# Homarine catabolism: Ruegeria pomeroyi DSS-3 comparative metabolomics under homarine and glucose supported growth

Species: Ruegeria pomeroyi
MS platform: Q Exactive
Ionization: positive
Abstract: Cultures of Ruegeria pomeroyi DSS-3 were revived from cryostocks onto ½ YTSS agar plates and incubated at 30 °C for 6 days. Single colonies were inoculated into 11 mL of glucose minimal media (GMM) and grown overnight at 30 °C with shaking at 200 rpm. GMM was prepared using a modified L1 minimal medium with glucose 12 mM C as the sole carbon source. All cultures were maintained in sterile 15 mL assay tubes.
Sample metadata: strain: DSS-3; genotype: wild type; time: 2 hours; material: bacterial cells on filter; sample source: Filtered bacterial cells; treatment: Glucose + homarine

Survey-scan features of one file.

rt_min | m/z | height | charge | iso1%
9.27 | 110.0716 | 3.4e5 | - | -
9.27 | 141.0738 | 3.3e5 | - | -
9.27 | 124.0871 | 3.1e5 | - | -
9.27 | 122.0715 | 2.8e5 | - | -
9.27 | 85.0766 | 2.7e5 | - | -
9.27 | 124.1002 | 2.6e5 | - | -
9.27 | 126.0663 | 2.1e5 | - | -
9.29 | 98.0717 | 1.1e6 | - | -
9.29 | 141.1134 | 5.3e5 | 1 | 5
9.29 | 75.0560 | 3.8e5 | - | -
9.29 | 102.0666 | 3.4e5 | - | -
9.29 | 117.0662 | 3.1e5 | - | -
9.29 | 89.0715 | 2.6e5 | - | -
9.29 | 87.0559 | 2.3e5 | - | -
9.29 | 103.0870 | 2.2e5 | - | -
9.33 | 212.0951 | 6.6e6 | - | -
9.35 | 277.1394 | 3.9e5 | 1 | 12
9.36 | 158.1176 | 1.4e7 | 1 | 8
9.38 | 116.0709 | 5.9e6 | 1 | 5
9.39 | 77.1097 | 3.4e5 | - | -
9.41 | 123.1147 | 4.3e6 | 1 | 6
9.41 | 122.1084 | 9.3e5 | - | -
9.41 | 70.0658 | 6.0e5 | 1 | 4
9.41 | 182.0812 | 4.2e5 | - | -
9.41 | 121.1022 | 2.6e5 | - | -
9.43 | 194.1176 | 1.3e6 | 1 | 13
9.47 | 123.1000 | 1.9e5 | - | -
9.53 | 607.0599 | 2.6e5 | - | -
9.57 | 497.0598 | 3.8e5 | - | -
9.57 | 551.0617 | 3.4e5 | - | -
9.58 | 605.0631 | 2.2e5 | - | -
9.60 | 205.1183 | 3.8e5 | 1 | 11
9.60 | 285.0468 | 2.4e5 | - | -
9.63 | 391.0532 | 2.2e5 | - | -
9.63 | 279.1008 | 2.1e5 | 1 | 13
9.64 | 709.0728 | 2.5e6 | 1 | 10
9.64 | 338.0500 | 7.9e5 | - | -
9.64 | 340.0472 | 6.1e5 | - | -
9.64 | 446.0537 | 6.0e5 | - | -
9.64 | 448.0507 | 4.0e5 | - | -
9.64 | 501.0539 | 3.9e5 | - | -
9.66 | 713.0668 | 5.6e6 | 1 | 11
9.66 | 711.0699 | 4.6e6 | 1 | 11
9.66 | 717.0609 | 2.6e6 | - | -
9.66 | 719.0580 | 1.0e6 | - | -
9.66 | 707.0759 | 5.7e5 | - | -
9.66 | 444.0566 | 4.8e5 | 1 | 25
9.66 | 179.0405 | 4.6e5 | - | -
9.66 | 177.0435 | 4.5e5 | - | -
9.66 | 342.0442 | 2.7e5 | - | -
9.66 | 555.0557 | 2.7e5 | - | -
9.66 | 550.0629 | 2.2e5 | - | -
9.69 | 553.0586 | 5.3e5 | - | -
9.69 | 336.0530 | 3.6e5 | - | -
9.71 | 552.0601 | 5.1e5 | - | -
9.71 | 499.0568 | 4.7e5 | - | -
9.71 | 721.0549 | 3.6e5 | - | -
9.72 | 554.0571 | 4.5e5 | - | -
9.72 | 716.0616 | 4.1e5 | - | -
9.72 | 393.0502 | 2.4e5 | - | -
9.88 | 247.1288 | 4.4e6 | 1 | 11
9.89 | 102.1281 | 5.0e5 | 1 | 9
9.99 | 247.0578 | 1.2e6 | 1 | 8
10.00 | 269.0397 | 2.3e5 | 1 | 8
10.05 | 143.0815 | 1.8e7 | 1 | 7
10.05 | 162.0761 | 1.3e6 | 1 | 7
10.05 | 80.9485 | 2.1e5 | - | -
10.08 | 101.0714 | 2.8e6 | - | -
10.08 | 87.0923 | 2.1e6 | - | -
10.08 | 97.0765 | 2.0e6 | 1 | 5
10.08 | 73.0767 | 1.5e6 | - | -
10.08 | 98.0717 | 1.4e6 | - | -
10.08 | 141.1135 | 1.4e6 | - | -
10.08 | 69.0454 | 5.9e5 | - | -
10.08 | 102.0666 | 5.7e5 | - | -
10.08 | 75.0560 | 5.3e5 | - | -
10.08 | 117.0661 | 5.1e5 | - | -
10.08 | 112.0872 | 4.8e5 | - | -
10.08 | 103.0870 | 4.6e5 | - | -
10.08 | 85.0766 | 4.6e5 | - | -
10.08 | 140.0818 | 4.4e5 | - | -
10.08 | 87.0559 | 4.3e5 | - | -
10.08 | 126.1027 | 4.2e5 | - | -
10.08 | 89.0715 | 4.2e5 | - | -
10.08 | 111.0920 | 3.8e5 | - | -
10.08 | 113.0712 | 3.1e5 | - | -
10.08 | 99.0557 | 3.0e5 | - | -
10.08 | 131.0816 | 2.6e5 | - | -
10.08 | 110.0716 | 2.5e5 | - | -
10.08 | 124.0871 | 2.5e5 | - | -
10.08 | 127.0868 | 2.5e5 | - | -
10.08 | 126.0664 | 2.4e5 | - | -
10.08 | 114.0665 | 2.3e5 | - | -
10.08 | 128.0820 | 2.2e5 | - | -
10.08 | 146.0924 | 2.1e5 | - | -
10.08 | 141.0738 | 2.0e5 | - | -
10.11 | 104.0710 | 4.2e6 | 1 | 4
10.11 | 86.0606 | 3.4e5 | 1 | 6
10.13 | 160.1332 | 2.7e5 | 1 | 8
10.19 | 234.0770 | 4.5e5 | - | -
10.27 | 158.1540 | 2.3e5 | - | -
10.34 | 158.1176 | 1.7e6 | 1 | 8
10.34 | 123.0405 | 2.2e5 | - | -
10.43 | 120.0657 | 1.9e6 | 1 | 4
10.43 | 74.0607 | 2.9e5 | 1 | 4
10.45 | 130.0472 | 7.6e5 | 1 | 3
10.45 | 102.0554 | 2.2e5 | - | -
10.45 | 174.0110 | 2.1e5 | - | -
10.53 | 191.1027 | 2.3e6 | 1 | 7
10.53 | 213.0846 | 2.5e5 | - | -
10.63 | 276.0704 | 2.5e5 | 1 | 11
10.76 | 128.9536 | 2.2e5 | - | -
10.82 | 129.0660 | 4.2e6 | 1 | 6
10.93 | 290.1346 | 9.1e5 | 1 | 13
10.95 | 210.0374 | 2.1e5 | 1 | 8
10.97 | 232.0193 | 2.4e5 | 1 | 7
11.06 | 90.0555 | 2.9e6 | 1 | 4
11.08 | 181.1273 | 3.6e5 | - | -
11.09 | 93.0743 | 4.4e6 | 1 | 3
11.11 | 169.1273 | 1.9e5 | - | -
11.12 | 191.0403 | 6.7e5 | - | -
11.14 | 151.0477 | 6.6e5 | - | -
11.14 | 60.0582 | 2.5e5 | - | -
11.15 | 169.0583 | 5.7e6 | 1 | 6
11.15 | 101.0713 | 8.6e5 | - | -
11.15 | 185.0323 | 6.6e5 | 1 | 6
11.15 | 225.0537 | 3.0e5 | - | -
11.15 | 152.0317 | 2.4e5 | - | -
11.17 | 147.0763 | 7.8e7 | 1 | 6
11.17 | 130.0499 | 4.5e7 | 1 | 6
11.17 | 84.0450 | 9.3e6 | 1 | 5
11.17 | 171.0764 | 3.3e6 | 1 | 9
11.17 | 315.1273 | 3.7e5 | - | -
11.17 | 293.1454 | 2.4e5 | - | -
11.18 | 148.0737 | 5.9e5 | 1 | 9
11.21 | 353.0554 | 2.6e6 | 1 | 11
11.21 | 348.0703 | 5.3e5 | 1 | 13
11.23 | 375.0373 | 3.1e5 | - | -
11.23 | 431.0329 | 2.5e5 | 1 | 17
11.31 | 664.1165 | 1.4e6 | 1 | 25
11.31 | 62.0608 | 8.5e5 | - | -
11.31 | 173.0921 | 5.5e5 | 1 | 7
11.34 | 97.0765 | 3.3e5 | - | -
11.34 | 98.0718 | 2.6e5 | - | -
11.34 | 111.0920 | 2.0e5 | - | -
11.37 | 162.0760 | 2.9e5 | - | -
11.37 | 212.0529 | 2.8e5 | 1 | 11
11.40 | 190.0710 | 2.8e5 | - | -
11.40 | 123.0555 | 2.0e5 | - | -
11.42 | 221.1132 | 3.4e5 | - | -
11.49 | 308.0909 | 1.2e7 | 1 | 11
11.49 | 330.0729 | 2.6e6 | 1 | 12
11.49 | 144.9822 | 2.4e6 | - | -
11.49 | 346.0470 | 4.4e5 | 1 | 16
11.49 | 352.0550 | 2.0e5 | - | -
11.50 | 233.1131 | 1.9e6 | 1 | 12
11.50 | 369.0049 | 2.6e5 | - | -
11.52 | 60.0452 | 1.1e6 | - | -
11.52 | 306.0751 | 2.2e5 | - | -
11.54 | 146.9804 | 1.2e6 | 1 | 6
11.62 | 212.0951 | 4.4e6 | - | -
11.62 | 85.0290 | 5.9e5 | - | -
11.62 | 147.5931 | 2.1e5 | - | -
11.62 | 106.0503 | 2.0e5 | - | -
11.63 | 130.0500 | 5.6e7 | 1 | 6
11.63 | 80.0501 | 4.8e5 | - | -
11.63 | 359.1482 | 2.1e5 | - | -
11.65 | 148.0603 | 2.7e8 | 1 | 6
11.65 | 84.0450 | 3.3e7 | 1 | 5
11.65 | 102.0554 | 1.1e7 | 1 | 4
11.65 | 171.0764 | 6.5e6 | 1 | 8
11.65 | 131.0341 | 4.9e5 | - | -
11.65 | 189.0870 | 4.5e5 | - | -
11.65 | 125.0711 | 4.0e5 | - | -
11.65 | 131.0472 | 2.7e5 | - | -
11.66 | 149.0576 | 9.9e5 | - | -
11.66 | 60.0582 | 3.0e5 | - | -
11.67 | 92.0374 | 8.0e5 | - | -
11.67 | 317.0830 | 3.0e5 | - | -
11.67 | 172.0604 | 2.3e5 | - | -
11.69 | 295.1134 | 7.1e5 | 1 | 16
11.71 | 226.0377 | 7.2e5 | - | -
11.71 | 194.0846 | 3.6e5 | - | -
11.72 | 219.0975 | 1.6e6 | 1 | 11
11.72 | 170.0423 | 6.7e5 | - | -
11.72 | 213.0985 | 3.4e5 | - | -
11.74 | 175.1078 | 2.2e5 | - | -
11.74 | 339.0773 | 2.1e5 | - | -
11.77 | 192.0243 | 5.9e5 | - | -
11.79 | 502.2171 | 4.6e5 | - | -
11.82 | 90.0555 | 2.5e6 | 1 | 4
11.87 | 372.1903 | 1.7e6 | - | -
11.87 | 393.1195 | 6.3e5 | - | -
11.88 | 377.1456 | 6.3e6 | 1 | 1
11.88 | 376.1423 | 8.2e5 | - | -
11.88 | 76.0400 | 5.7e5 | - | -
11.88 | 371.1869 | 2.3e5 | - | -
11.90 | 104.0710 | 3.2e6 | 1 | 4
11.90 | 162.0761 | 9.4e5 | 1 | 7
11.90 | 346.0094 | 4.1e5 | 1 | 12
11.90 | 86.0606 | 4.1e5 | 1 | 6
11.90 | 144.0656 | 2.6e5 | 1 | 8
11.90 | 87.0446 | 2.4e5 | - | -
11.99 | 210.0374 | 2.1e6 | 1 | 8
11.99 | 188.0554 | 8.1e5 | 1 | 8
11.99 | 160.0605 | 5.3e5 | 1 | 7
11.99 | 226.0112 | 2.9e5 | 1 | 11
11.99 | 280.1027 | 2.7e5 | 1 | 13
11.99 | 142.0499 | 2.5e5 | - | -
11.99 | 114.0553 | 2.5e5 | 1 | 6
12.01 | 88.0399 | 2.0e5 | - | -
12.03 | 134.0449 | 1.9e6 | 1 | 5
12.08 | 178.0087 | 3.4e5 | 1 | 5
12.16 | 276.1190 | 1.2e6 | 1 | 13
12.16 | 176.1030 | 4.2e5 | 1 | 7
12.16 | 298.1009 | 2.7e5 | 1 | 12
12.16 | 159.0764 | 2.6e5 | 1 | 7
12.18 | 205.0820 | 5.8e5 | 1 | 7
12.20 | 97.0765 | 4.7e5 | - | -
12.20 | 87.0923 | 4.6e5 | - | -
12.20 | 111.0920 | 3.6e5 | - | -
12.20 | 98.0718 | 3.1e5 | - | -
12.20 | 141.1135 | 2.7e5 | - | -
12.31 | 167.0229 | 2.1e5 | - | -
12.41 | 173.0306 | 3.2e5 | 1 | 4
12.46 | 190.9927 | 2.8e5 | 1 | 6
12.53 | 277.1394 | 1.3e6 | 1 | 12
12.53 | 299.1212 | 3.8e5 | 1 | 14
12.57 | 64.0165 | 3.8e5 | - | -
12.57 | 60.0582 | 2.2e5 | - | -
12.71 | 377.1456 | 1.9e6 | 1 | 1
12.71 | 399.1443 | 7.2e5 | 1 | 17
12.71 | 372.1902 | 6.3e5 | - | -
12.71 | 376.1422 | 2.5e5 | - | -
13.28 | 87.0922 | 1.1e6 | - | -
13.28 | 101.0713 | 1.0e6 | - | -
13.28 | 141.1134 | 5.2e5 | - | -
13.28 | 73.0767 | 2.4e5 | - | -
13.28 | 98.0717 | 2.3e5 | - | -
13.28 | 97.0765 | 2.2e5 | - | -
13.28 | 75.0560 | 2.0e5 | - | -
13.40 | 128.9536 | 5.3e5 | - | -
13.41 | 118.0654 | 5.1e5 | - | -
13.55 | 369.0504 | 4.6e5 | 1 | 11
13.63 | 180.0444 | 2.7e5 | - | -
13.66 | 277.1032 | 2.5e5 | 1 | 13
13.91 | 142.9386 | 2.9e5 | - | -
14.06 | 277.1029 | 3.3e5 | 1 | 12
14.07 | 613.1590 | 3.3e5 | 1 | 24
14.15 | 83.0610 | 3.4e6 | - | -
14.15 | 244.0236 | 2.5e5 | - | -
14.15 | 260.0011 | 2.1e5 | - | -
14.17 | 137.9831 | 2.7e5 | - | -
14.20 | 133.0277 | 8.3e6 | 1 | 0
14.20 | 248.0215 | 4.0e6 | 1 | 0
14.20 | 363.0153 | 1.3e6 | - | -
14.20 | 478.0094 | 1.0e6 | 1 | 4
14.20 | 593.0032 | 9.7e5 | 1 | 7
14.20 | 707.9972 | 6.1e5 | 1 | 13
14.20 | 822.9911 | 2.5e5 | 1 | 24
14.20 | 252.9769 | 1.9e5 | - | -
14.22 | 230.9950 | 1.1e6 | - | -
14.48 | 142.9386 | 2.6e5 | - | -
14.56 | 148.0604 | 2.7e5 | 1 | 7
14.68 | 104.0710 | 8.3e5 | - | -
15.09 | 62.0608 | 6.6e5 | - | -
15.09 | 118.0654 | 4.6e5 | - | -
15.44 | 147.0996 | 3.4e5 | - | -
15.60 | 148.1058 | 4.1e6 | 1 | 11
15.68 | 165.1325 | 1.1e6 | - | -
15.68 | 118.0654 | 4.3e5 | - | -
15.78 | 74.0971 | 1.7e6 | - | -
15.78 | 87.0922 | 7.7e5 | - | -
15.78 | 101.0714 | 6.7e5 | - | -
15.78 | 156.9906 | 4.1e5 | - | -
15.78 | 141.1134 | 2.7e5 | - | -
15.78 | 228.0688 | 2.7e5 | - | -
15.78 | 75.0560 | 2.5e5 | - | -
15.78 | 97.0765 | 2.4e5 | - | -
15.78 | 73.0767 | 2.1e5 | - | -
15.78 | 98.0717 | 2.0e5 | - | -
15.87 | 64.0165 | 2.1e5 | - | -
16.19 | 118.0654 | 5.2e5 | - | -
16.81 | 104.0710 | 5.0e5 | - | -
16.81 | 128.9536 | 4.3e5 | - | -
16.89 | 218.1498 | 2.6e5 | 1 | 10
17.02 | 104.0710 | 4.8e5 | - | -
17.05 | 118.0654 | 4.8e5 | - | -
17.05 | 157.0738 | 4.6e5 | - | -
17.08 | 104.1074 | 7.2e5 | - | -
17.16 | 104.0710 | 4.7e5 | - | -
17.31 | 118.0654 | 4.2e5 | - | -
17.36 | 94.0656 | 2.9e5 | 1 | 7
17.37 | 104.0710 | 4.5e5 | - | -
17.45 | 104.0710 | 4.6e5 | - | -
17.50 | 118.0654 | 4.4e5 | - | -
18.22 | 60.0582 | 2.5e5 | - | -
18.61 | 118.0654 | 4.9e5 | - | -
18.65 | 60.0582 | 2.3e5 | - | -
18.96 | 118.0654 | 4.9e5 | - | -
19.12 | 60.0582 | 2.2e5 | - | -
19.25 | 118.0654 | 4.9e5 | - | -
19.39 | 60.0582 | 2.2e5 | - | -
19.48 | 60.0645 | 1.0e6 | - | -
19.48 | 87.0922 | 3.6e5 | - | -
19.48 | 101.0714 | 2.8e5 | 1 | 6
19.48 | 73.0767 | 2.0e5 | - | -
19.51 | 147.1128 | 2.1e5 | - | -
19.78 | 118.0654 | 5.2e5 | - | -
19.88 | 118.0654 | 4.8e5 | - | -
19.99 | 118.0654 | 5.5e5 | - | -
19.99 | 60.0582 | 2.2e5 | - | -
20.04 | 60.0582 | 2.4e5 | - | -
20.08 | 118.0654 | 5.3e5 | - | -
20.39 | 118.0654 | 5.0e5 | - | -
20.45 | 60.0582 | 2.4e5 | - | -
20.53 | 118.0654 | 5.3e5 | - | -
20.54 | 175.1190 | 1.5e6 | 1 | 6
20.54 | 60.0582 | 2.5e5 | - | -
20.61 | 185.1272 | 5.4e6 | - | -
20.62 | 184.1240 | 2.5e5 | - | -
20.80 | 60.0582 | 2.3e5 | - | -
20.84 | 118.0654 | 5.5e5 | - | -
20.84 | 179.0353 | 3.4e5 | - | -
20.84 | 87.0923 | 2.9e5 | - | -
21.02 | 60.0582 | 2.2e5 | - | -
21.05 | 118.0654 | 5.2e5 | - | -
21.19 | 60.0582 | 2.3e5 | - | -
21.27 | 118.0654 | 5.4e5 | - | -
21.62 | 60.0582 | 2.2e5 | - | -
21.84 | 118.0654 | 5.9e5 | - | -
22.83 | 60.0582 | 2.3e5 | - | -
22.95 | 118.0654 | 5.9e5 | - | -
23.14 | 125.0381 | 2.1e5 | - | -
23.17 | 139.0179 | 1.6e6 | - | -
23.22 | 164.0669 | 1.6e6 | - | -
23.25 | 123.0405 | 1.7e6 | 1 | 13
23.35 | 114.0916 | 3.2e5 | - | -
23.35 | 166.0645 | 2.4e5 | - | -
23.44 | 74.0608 | 4.4e5 | - | -
23.44 | 143.0396 | 3.3e5 | - | -
23.46 | 75.0560 | 2.4e5 | - | -
23.47 | 101.0714 | 2.6e5 | - | -
23.49 | 125.0381 | 2.3e5 | - | -
23.71 | 114.0917 | 3.4e5 | - | -
23.77 | 87.0559 | 2.4e5 | - | -
23.85 | 114.0916 | 3.7e5 | - | -
23.91 | 125.0381 | 2.5e5 | - | -
24.02 | 124.0413 | 2.2e5 | - | -
24.08 | 87.0559 | 4.4e5 | - | -
24.13 | 88.0763 | 2.8e5 | - | -
24.18 | 97.9918 | 9.9e5 | - | -
24.18 | 61.0488 | 4.2e5 | - | -
24.18 | 116.0022 | 2.8e5 | - | -
24.18 | 93.0219 | 2.4e5 | - | -
24.25 | 124.0871 | 2.6e5 | - | -
24.27 | 87.0559 | 5.8e5 | - | -
24.35 | 88.0763 | 2.9e5 | - | -
24.37 | 141.0509 | 8.3e5 | - | -
24.40 | 100.0248 | 2.9e5 | - | -
24.41 | 90.0555 | 2.1e5 | - | -
24.49 | 126.1027 | 7.9e5 | - | -
24.49 | 114.0916 | 4.3e5 | - | -
24.49 | 86.0606 | 2.6e5 | - | -
24.55 | 116.0022 | 3.0e5 | - | -
24.55 | 125.0381 | 2.3e5 | - | -
24.58 | 87.0559 | 7.0e5 | - | -
24.60 | 111.0920 | 4.2e5 | - | -
24.60 | 99.0557 | 3.8e5 | - | -
24.60 | 122.0715 | 2.8e5 | - | -
24.60 | 161.0502 | 2.1e5 | - | -
24.67 | 125.0380 | 2.1e5 | - | -
24.72 | 87.0559 | 8.3e5 | - | -
24.72 | 180.0444 | 8.0e5 | - | -
24.72 | 117.1025 | 5.5e5 | - | -
24.72 | 104.0710 | 4.7e5 | - | -
24.74 | 114.0916 | 4.6e5 | - | -
24.74 | 182.0775 | 4.2e5 | - | -
24.74 | 157.0285 | 3.8e5 | - | -
24.74 | 86.0606 | 2.3e5 | - | -
24.74 | 86.0844 | 2.0e5 | - | -
24.81 | 91.0508 | 3.9e5 | - | -
24.88 | 100.0248 | 2.6e5 | - | -
24.88 | 128.9536 | 2.6e5 | - | -
24.97 | 74.0607 | 2.5e7 | 1 | 3
24.97 | 87.0922 | 1.9e7 | 1 | 4
24.97 | 85.0766 | 1.6e7 | - | -
24.97 | 103.0870 | 1.5e7 | 1 | 4
24.97 | 119.0817 | 1.2e7 | - | -
24.97 | 101.0714 | 9.4e6 | 1 | 4
24.97 | 126.1027 | 6.7e6 | 1 | 5
24.97 | 117.1025 | 5.6e6 | 1 | 5
24.97 | 75.0560 | 5.6e6 | - | -
24.97 | 128.1184 | 5.5e6 | - | -
24.97 | 111.0920 | 5.2e6 | 1 | 6
24.97 | 76.0400 | 2.6e6 | - | -
24.97 | 100.0874 | 2.3e6 | - | -
24.97 | 130.0976 | 2.2e6 | - | -
24.97 | 142.0975 | 2.2e6 | - | -
24.97 | 115.0869 | 2.0e6 | - | -
